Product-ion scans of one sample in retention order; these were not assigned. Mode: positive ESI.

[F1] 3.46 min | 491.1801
<peaks>
peak(158.9962, 13)
peak(267.0906, 16)
peak(283.1203, 5)
peak(285.1010, 5)
peak(325.1319, 100)
peak(343.1432, 35)
peak(385.1524, 16)
peak(445.1748, 24)
peak(463.1852, 15)
peak(491.1790, 54)
</peaks>

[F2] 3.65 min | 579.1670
<peaks>
peak(127.0390, 100)
peak(139.0389, 66)
peak(261.0390, 41)
peak(271.0595, 48)
peak(275.0552, 41)
peak(287.0544, 58)
peak(301.0702, 39)
peak(327.0494, 43)
peak(363.0713, 53)
peak(409.0917, 58)
</peaks>

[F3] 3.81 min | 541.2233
<peaks>
peak(54.9020, 2)
peak(219.0798, 3)
peak(219.1013, 55)
peak(220.1046, 50)
peak(335.3806, 5)
peak(541.2252, 100)
</peaks>

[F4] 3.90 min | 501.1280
<peaks>
peak(207.0326, 3)
peak(219.0166, 6)
peak(237.0278, 5)
peak(309.0641, 40)
peak(327.0748, 100)
peak(350.0904, 3)
peak(381.0850, 4)
peak(395.1013, 9)
peak(455.1219, 24)
peak(501.1267, 5)
</peaks>

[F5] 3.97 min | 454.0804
<peaks>
peak(88.0397, 25)
peak(153.0180, 20)
peak(165.0546, 19)
peak(166.0622, 18)
peak(182.9742, 6)
peak(261.0218, 7)
peak(303.0322, 17)
peak(331.0271, 13)
peak(349.0373, 100)
peak(367.0478, 29)
</peaks>

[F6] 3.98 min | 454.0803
<peaks>
peak(88.0397, 33)
peak(153.0181, 17)
peak(165.0544, 18)
peak(166.0623, 18)
peak(261.0195, 7)
peak(303.0317, 16)
peak(331.0268, 12)
peak(349.0371, 100)
peak(367.0475, 30)
peak(454.0781, 8)
</peaks>

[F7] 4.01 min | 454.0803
<peaks>
peak(88.0398, 40)
peak(153.0179, 21)
peak(165.0547, 24)
peak(166.0623, 20)
peak(303.0321, 16)
peak(321.0431, 9)
peak(331.0263, 15)
peak(349.0372, 100)
peak(367.0476, 38)
peak(454.0792, 15)
</peaks>

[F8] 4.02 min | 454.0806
<peaks>
peak(88.0397, 33)
peak(153.0183, 27)
peak(165.0547, 16)
peak(166.0621, 12)
peak(247.0056, 10)
peak(303.0312, 9)
peak(331.0265, 15)
peak(349.0371, 100)
peak(367.0475, 23)
peak(454.0771, 13)
</peaks>

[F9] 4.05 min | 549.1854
<peaks>
peak(201.0068, 6)
peak(231.0173, 4)
peak(249.0283, 15)
peak(267.0388, 9)
peak(291.0384, 100)
peak(309.0490, 20)
peak(332.0665, 3)
peak(335.3970, 3)
peak(383.1394, 2)
peak(503.1781, 4)
</peaks>

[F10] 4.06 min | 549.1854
<peaks>
peak(201.0070, 7)
peak(231.0173, 3)
peak(249.0276, 12)
peak(267.0387, 5)
peak(291.0385, 100)
peak(309.0491, 16)
peak(335.3981, 4)
peak(383.1385, 4)
peak(503.1807, 4)
peak(549.1901, 3)
</peaks>

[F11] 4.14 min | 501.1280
<peaks>
peak(219.0172, 3)
peak(221.0499, 2)
peak(237.0284, 2)
peak(265.7557, 1)
peak(291.0370, 2)
peak(317.0833, 3)
peak(323.0795, 25)
peak(339.1784, 2)
peak(341.0898, 13)
peak(455.1218, 100)
</peaks>

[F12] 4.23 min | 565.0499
<peaks>
peak(356.9890, 11)
peak(375.0001, 13)
peak(393.0121, 100)
peak(411.0226, 30)
peak(417.0151, 7)
peak(435.0221, 9)
peak(459.0233, 4)
peak(501.0307, 4)
peak(519.0448, 40)
peak(537.0547, 26)
</peaks>

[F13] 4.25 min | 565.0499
<peaks>
peak(356.9933, 10)
peak(375.0032, 13)
peak(393.0123, 100)
peak(411.0227, 37)
peak(435.0231, 13)
peak(459.0220, 8)
peak(461.0392, 9)
peak(501.0356, 9)
peak(519.0443, 67)
peak(537.0569, 21)
</peaks>

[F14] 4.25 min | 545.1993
<peaks>
peak(335.3864, 4)
peak(489.7543, 3)
peak(504.0822, 16)
peak(545.1914, 100)
</peaks>

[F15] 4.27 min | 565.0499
<peaks>
peak(356.9945, 8)
peak(375.0003, 12)
peak(393.0121, 100)
peak(411.0221, 36)
peak(416.0250, 7)
peak(417.0147, 8)
peak(459.0230, 11)
peak(461.0380, 11)
peak(519.0444, 65)
peak(537.0571, 24)
</peaks>

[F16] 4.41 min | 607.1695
<peaks>
peak(219.0170, 15)
peak(237.0278, 13)
peak(369.0990, 11)
peak(387.1110, 56)
peak(399.1118, 25)
peak(405.1220, 31)
peak(417.1219, 100)
peak(435.1320, 21)
peak(531.1541, 56)
peak(561.1641, 44)
</peaks>

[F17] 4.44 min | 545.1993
<peaks>
peak(163.1993, 1)
peak(246.9902, 2)
peak(252.2085, 2)
peak(260.0735, 2)
peak(470.6595, 2)
peak(515.2476, 17)
peak(545.1962, 100)
</peaks>

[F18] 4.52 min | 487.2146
<peaks>
peak(169.0469, 7)
peak(185.0420, 14)
peak(324.0229, 3)
peak(325.0311, 9)
peak(335.0958, 1)
peak(335.3649, 1)
peak(341.0263, 43)
peak(382.0560, 1)
peak(487.2131, 100)
</peaks>

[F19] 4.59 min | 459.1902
<peaks>
peak(86.0968, 2)
peak(158.9963, 6)
peak(177.0072, 4)
peak(219.0184, 3)
peak(237.0275, 2)
peak(293.1423, 12)
peak(311.1523, 3)
peak(411.1705, 2)
peak(413.1842, 100)
peak(431.1936, 10)
</peaks>

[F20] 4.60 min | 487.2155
<peaks>
peak(86.0969, 27)
peak(132.1017, 3)
peak(197.1277, 2)
peak(215.1388, 12)
peak(243.1338, 30)
peak(245.1856, 15)
peak(335.3897, 4)
peak(356.2174, 4)
peak(446.1415, 3)
peak(487.2136, 100)
</peaks>

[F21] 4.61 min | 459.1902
<peaks>
peak(153.0183, 3)
peak(158.9967, 8)
peak(177.0069, 4)
peak(219.0171, 6)
peak(272.1094, 14)
peak(293.1402, 10)
peak(411.1682, 3)
peak(413.1841, 100)
peak(431.1938, 7)
peak(459.1897, 20)
</peaks>

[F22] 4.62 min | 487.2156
<peaks>
peak(86.0970, 10)
peak(89.9608, 1)
peak(113.1424, 1)
peak(132.1014, 1)
peak(195.8881, 1)
peak(215.1385, 4)
peak(243.1336, 11)
peak(245.1855, 5)
peak(356.2176, 1)
peak(487.2132, 100)
</peaks>

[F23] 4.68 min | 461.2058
<peaks>
peak(158.9966, 4)
peak(177.0072, 2)
peak(219.0173, 4)
peak(237.0280, 2)
peak(297.0764, 2)
peak(299.0806, 3)
peak(313.1684, 3)
peak(415.1997, 100)
peak(433.2115, 23)
peak(461.2041, 15)
</peaks>

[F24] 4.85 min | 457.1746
<peaks>
peak(153.0180, 6)
peak(158.9961, 5)
peak(177.0068, 2)
peak(219.0176, 2)
peak(287.0550, 4)
peak(291.1264, 42)
peak(309.1368, 5)
peak(411.1687, 100)
peak(429.1796, 12)
peak(457.1743, 10)
</peaks>

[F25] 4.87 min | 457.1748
<peaks>
peak(153.0182, 8)
peak(158.9964, 5)
peak(177.0062, 2)
peak(219.0173, 3)
peak(287.0546, 5)
peak(291.1265, 43)
peak(309.1373, 5)
peak(411.1686, 100)
peak(429.1787, 12)
peak(457.1745, 7)
</peaks>

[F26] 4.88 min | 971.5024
<peaks>
peak(70.0657, 15)
peak(211.1445, 8)
peak(290.1165, 15)
peak(300.1909, 21)
peak(389.1862, 43)
peak(397.2444, 100)
peak(511.2672, 8)
peak(547.2661, 11)
peak(575.2634, 30)
peak(583.3251, 8)
</peaks>

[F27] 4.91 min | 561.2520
<peaks>
peak(54.9356, 3)
peak(64.0004, 4)
peak(80.0238, 4)
peak(173.0489, 4)
peak(347.0946, 6)
peak(399.1953, 6)
peak(515.1794, 45)
peak(561.2502, 100)
</peaks>

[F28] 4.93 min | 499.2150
<peaks>
peak(54.0563, 3)
peak(139.0389, 13)
peak(193.0862, 5)
peak(220.9626, 4)
peak(314.7411, 4)
peak(315.0692, 4)
peak(363.0887, 10)
peak(499.2151, 100)
</peaks>

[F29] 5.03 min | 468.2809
<peaks>
peak(71.0499, 2)
peak(81.0704, 3)
peak(95.0859, 5)
peak(104.1073, 3)
peak(133.1014, 3)
peak(161.1322, 14)
peak(179.1428, 20)
peak(197.1533, 4)
peak(253.1791, 4)
peak(271.1902, 100)
</peaks>

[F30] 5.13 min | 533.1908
<peaks>
peak(201.0073, 2)
peak(219.0164, 1)
peak(249.0279, 2)
peak(291.0391, 7)
peak(355.1429, 2)
peak(373.1533, 13)
peak(457.1728, 2)
peak(487.1845, 100)
peak(505.1952, 20)
peak(533.1895, 10)
</peaks>

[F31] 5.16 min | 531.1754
<peaks>
peak(201.0068, 2)
peak(219.0172, 4)
peak(249.0269, 2)
peak(291.0385, 8)
peak(353.1266, 19)
peak(371.1373, 14)
peak(383.1371, 3)
peak(455.1582, 2)
peak(485.1690, 100)
peak(531.1751, 2)
</peaks>

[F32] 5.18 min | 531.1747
<peaks>
peak(147.0435, 6)
peak(201.0071, 3)
peak(219.0178, 2)
peak(237.0274, 2)
peak(291.0387, 9)
peak(353.1267, 17)
peak(371.1373, 14)
peak(383.1367, 2)
peak(455.1578, 2)
peak(485.1690, 100)
</peaks>

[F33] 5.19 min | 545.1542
<peaks>
peak(158.9964, 27)
peak(185.0120, 24)
peak(201.0061, 14)
peak(219.0173, 62)
peak(245.0327, 42)
peak(291.0378, 16)
peak(333.0488, 100)
peak(351.0600, 35)
peak(481.1371, 43)
peak(499.1488, 53)
</peaks>

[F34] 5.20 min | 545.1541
<peaks>
peak(158.9960, 43)
peak(185.0116, 42)
peak(219.0176, 100)
peak(245.0325, 31)
peak(291.0382, 34)
peak(308.3451, 17)
peak(333.0479, 100)
peak(351.0606, 22)
peak(481.1393, 53)
peak(499.1457, 39)
</peaks>

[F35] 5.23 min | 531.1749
<peaks>
peak(219.0169, 2)
peak(237.0279, 1)
peak(291.0379, 1)
peak(353.1266, 14)
peak(371.1373, 7)
peak(455.1579, 2)
peak(485.1690, 100)
peak(531.1758, 4)
</peaks>

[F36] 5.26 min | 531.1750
<peaks>
peak(90.8641, 1)
peak(122.9121, 1)
peak(219.0183, 4)
peak(231.0188, 2)
peak(249.0273, 2)
peak(291.0378, 12)
peak(353.1274, 24)
peak(371.1375, 18)
peak(485.1689, 100)
</peaks>

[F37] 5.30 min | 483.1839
<peaks>
peak(50.0732, 4)
peak(57.0707, 5)
peak(110.9954, 5)
peak(153.0183, 14)
peak(264.9521, 5)
peak(317.0838, 100)
peak(343.8831, 5)
peak(483.1793, 95)
</peaks>

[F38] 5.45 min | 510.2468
<peaks>
peak(137.0596, 16)
peak(203.1794, 5)
peak(231.1737, 7)
peak(249.1844, 16)
peak(277.1796, 100)
peak(295.1906, 14)
peak(320.2209, 5)
peak(351.2162, 68)
peak(369.2267, 32)
peak(492.2355, 3)
</peaks>

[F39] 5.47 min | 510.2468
<peaks>
peak(137.0595, 12)
peak(203.1792, 4)
peak(231.1740, 7)
peak(249.1848, 13)
peak(277.1795, 100)
peak(295.1907, 15)
peak(320.2206, 3)
peak(351.2162, 69)
peak(369.2268, 35)
peak(492.2344, 3)
</peaks>

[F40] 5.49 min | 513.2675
<peaks>
peak(53.9176, 2)
peak(351.2134, 37)
peak(402.8091, 3)
peak(469.0471, 3)
peak(513.2667, 100)
</peaks>

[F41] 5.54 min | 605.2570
<peaks>
peak(89.8700, 3)
peak(216.1709, 4)
peak(443.2009, 20)
peak(605.2560, 100)
</peaks>

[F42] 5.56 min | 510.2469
<peaks>
peak(137.0598, 8)
peak(231.1746, 4)
peak(249.1844, 9)
peak(277.1794, 100)
peak(295.1910, 11)
peak(320.2216, 5)
peak(351.2161, 69)
peak(431.1823, 38)
peak(474.2252, 10)
peak(492.2343, 14)
</peaks>

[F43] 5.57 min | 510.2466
<peaks>
peak(62.0608, 5)
peak(137.0598, 7)
peak(249.1847, 7)
peak(277.1487, 6)
peak(277.1795, 100)
peak(295.1902, 10)
peak(351.2163, 56)
peak(431.1835, 33)
peak(474.2254, 9)
peak(492.2349, 18)
</peaks>

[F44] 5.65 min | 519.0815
<peaks>
peak(76.0077, 4)
peak(78.8744, 4)
peak(205.0466, 9)
peak(206.8823, 4)
peak(223.1081, 4)
peak(266.0748, 8)
peak(279.0176, 13)
peak(297.0277, 100)
peak(315.0386, 31)
peak(320.0450, 8)
</peaks>

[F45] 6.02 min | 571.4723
<peaks>
peak(67.0549, 12)
peak(69.0705, 26)
peak(81.0705, 21)
peak(83.0861, 33)
peak(93.0703, 23)
peak(95.0860, 22)
peak(97.1016, 20)
peak(121.1013, 18)
peak(135.1165, 13)
peak(571.4694, 100)
</peaks>

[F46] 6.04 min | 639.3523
<peaks>
peak(115.0871, 5)
peak(149.0744, 78)
peak(252.1952, 15)
peak(261.1255, 8)
peak(329.2250, 33)
peak(347.2362, 100)
peak(420.3238, 4)
peak(459.2900, 40)
peak(509.2888, 12)
peak(621.3441, 6)
</peaks>

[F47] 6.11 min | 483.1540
<peaks>
peak(163.0753, 6)
peak(201.0068, 13)
peak(219.0172, 91)
peak(237.0276, 100)
peak(260.0430, 6)
peak(389.1250, 8)
peak(422.1249, 6)
peak(437.1489, 42)
peak(455.1586, 27)
peak(483.1547, 41)
</peaks>

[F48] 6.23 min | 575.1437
<peaks>
peak(95.0859, 3)
peak(203.0226, 4)
peak(227.0832, 3)
peak(289.0396, 3)
peak(307.0482, 39)
peak(325.0591, 100)
peak(343.0692, 19)
peak(348.0746, 7)
peak(435.0965, 7)
peak(575.1430, 36)
</peaks>

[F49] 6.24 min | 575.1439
<peaks>
peak(95.0863, 3)
peak(185.0112, 4)
peak(203.0226, 4)
peak(227.0830, 5)
peak(307.0484, 38)
peak(325.0590, 100)
peak(343.0693, 20)
peak(348.0735, 8)
peak(435.0938, 8)
peak(575.1437, 39)
</peaks>

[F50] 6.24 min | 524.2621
<peaks>
peak(137.0597, 5)
peak(249.1853, 8)
peak(277.1795, 100)
peak(295.1910, 10)
peak(320.2227, 5)
peak(351.2162, 57)
peak(383.2435, 9)
peak(431.1819, 32)
peak(474.2251, 10)
peak(492.2364, 9)
</peaks>

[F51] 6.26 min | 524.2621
<peaks>
peak(137.0602, 7)
peak(249.1843, 10)
peak(277.1796, 100)
peak(295.1894, 13)
peak(320.2223, 6)
peak(351.2162, 60)
peak(383.2412, 8)
peak(431.1834, 36)
peak(474.2245, 10)
peak(492.2346, 13)
</peaks>

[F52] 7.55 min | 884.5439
<peaks>
peak(533.2176, 18)
peak(534.2244, 10)
peak(545.2178, 34)
peak(547.2333, 10)
peak(562.2567, 8)
peak(605.2389, 36)
peak(606.2457, 27)
peak(607.2544, 4)
peak(852.5181, 7)
peak(884.5430, 100)
</peaks>

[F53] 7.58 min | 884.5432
<peaks>
peak(533.2180, 18)
peak(534.2238, 7)
peak(545.2176, 33)
peak(547.2324, 10)
peak(562.2568, 8)
peak(605.2390, 35)
peak(606.2455, 27)
peak(607.2528, 4)
peak(852.5152, 7)
peak(884.5427, 100)
</peaks>

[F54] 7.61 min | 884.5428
<peaks>
peak(533.2175, 19)
peak(534.2250, 9)
peak(545.2177, 38)
peak(547.2331, 10)
peak(562.2570, 8)
peak(574.2199, 5)
peak(605.2387, 40)
peak(606.2458, 32)
peak(852.5176, 7)
peak(884.5429, 100)
</peaks>

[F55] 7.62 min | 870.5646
<peaks>
peak(459.2167, 3)
peak(519.2386, 13)
peak(520.2460, 9)
peak(531.2386, 12)
peak(533.2538, 5)
peak(548.2774, 7)
peak(591.2599, 11)
peak(592.2668, 25)
peak(593.2742, 4)
peak(870.5634, 100)
</peaks>

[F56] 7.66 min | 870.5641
<peaks>
peak(519.2384, 13)
peak(520.2460, 9)
peak(531.2386, 13)
peak(533.2535, 6)
peak(548.2781, 7)
peak(591.2595, 12)
peak(592.2668, 26)
peak(593.2750, 5)
peak(838.5364, 3)
peak(870.5634, 100)
</peaks>

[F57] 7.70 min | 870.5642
<peaks>
peak(459.2169, 4)
peak(519.2382, 11)
peak(520.2463, 9)
peak(531.2386, 12)
peak(533.2535, 6)
peak(548.2780, 6)
peak(591.2595, 10)
peak(592.2668, 25)
peak(593.2742, 6)
peak(870.5635, 100)
</peaks>

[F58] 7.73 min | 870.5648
<peaks>
peak(492.2518, 3)
peak(519.2385, 12)
peak(520.2461, 8)
peak(531.2384, 12)
peak(533.2540, 6)
peak(548.2770, 6)
peak(591.2599, 11)
peak(592.2667, 25)
peak(593.2747, 6)
peak(870.5634, 100)
</peaks>

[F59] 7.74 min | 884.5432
<peaks>
peak(533.2175, 20)
peak(534.2249, 10)
peak(545.2176, 37)
peak(547.2330, 12)
peak(562.2565, 8)
peak(574.2200, 5)
peak(605.2386, 39)
peak(606.2458, 31)
peak(852.5172, 8)
peak(884.5427, 100)
</peaks>

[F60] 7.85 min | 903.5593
<peaks>
peak(503.2439, 17)
peak(537.2498, 42)
peak(538.2570, 39)
peak(565.2411, 48)
peak(606.2432, 19)
peak(607.2524, 37)
peak(624.2536, 25)
peak(625.2630, 100)
peak(885.5480, 24)
peak(903.5653, 50)
</peaks>

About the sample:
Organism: Rhus aromatica
Instrument: Orbitrap Fusion
Setting: botanical garden, adult live plants
Material: leaf
Dataset: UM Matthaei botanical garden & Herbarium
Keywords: Plant peptides
